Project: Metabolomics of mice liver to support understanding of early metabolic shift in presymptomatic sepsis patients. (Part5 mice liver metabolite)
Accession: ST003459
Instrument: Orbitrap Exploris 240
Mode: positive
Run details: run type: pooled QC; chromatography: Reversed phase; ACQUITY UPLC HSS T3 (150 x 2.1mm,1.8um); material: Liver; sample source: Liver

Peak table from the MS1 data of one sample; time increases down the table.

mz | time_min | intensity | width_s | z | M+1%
746.878 | 9.24 | 4.4e5 | 15 | - | -
747.877 | 9.24 | 4.4e5 | 7 | - | -
749.348 | 9.24 | 4.2e5 | 5 | - | -
747.824 | 9.24 | 4.2e5 | 11 | - | -
945.510 | 9.24 | 4.0e5 | 5 | - | -
835.391 | 9.24 | 3.9e5 | 5 | 1 | 51
710.434 | 9.24 | 3.3e5 | 5 | - | -
675.652 | 9.24 | 3.3e5 | 9 | - | -
886.665 | 9.24 | 3.1e5 | 14 | - | -
637.468 | 9.24 | 3.0e5 | 19 | - | -
705.784 | 9.24 | 2.8e5 | 10 | - | -
749.295 | 9.24 | 2.7e5 | 7 | - | -
791.144 | 9.24 | 2.7e5 | 10 | - | -
784.259 | 9.24 | 2.5e5 | 8 | - | -
791.033 | 9.24 | 2.3e5 | 14 | - | -
835.333 | 9.24 | 2.2e5 | 10 | - | -
711.679 | 9.24 | 1.9e5 | 7 | - | -
279.232 | 9.24 | 1.8e5 | 3 | - | -
787.982 | 9.25 | 1.4e6 | 10 | - | -
746.563 | 9.25 | 1.3e6 | 10 | - | -
886.291 | 9.25 | 1.0e6 | 7 | - | -
834.215 | 9.25 | 9.9e5 | 14 | - | -
834.451 | 9.25 | 8.4e5 | 5 | - | -
787.815 | 9.25 | 8.4e5 | 9 | - | -
886.353 | 9.25 | 8.3e5 | 3 | - | -
886.478 | 9.25 | 7.5e5 | 5 | - | -
945.445 | 9.25 | 6.2e5 | 3 | - | -
787.705 | 9.25 | 5.6e5 | 9 | 2 | 144
746.352 | 9.25 | 5.3e5 | 12 | - | -
789.148 | 9.25 | 5.0e5 | 10 | - | -
675.701 | 9.25 | 4.6e5 | 10 | - | -
746.927 | 9.25 | 4.5e5 | 8 | 1 | 67
109.101 | 9.25 | 4.3e5 | 5 | - | -
301.218 | 9.25 | 4.2e5 | 4 | - | -
789.092 | 9.25 | 4.0e5 | 16 | - | -
788.313 | 9.25 | 3.9e5 | 16 | - | -
945.376 | 9.25 | 3.7e5 | 16 | - | -
835.567 | 9.25 | 3.7e5 | 16 | - | -
201.185 | 9.25 | 3.6e5 | 3 | - | -
790.588 | 9.25 | 3.4e5 | 5 | 3 | 100
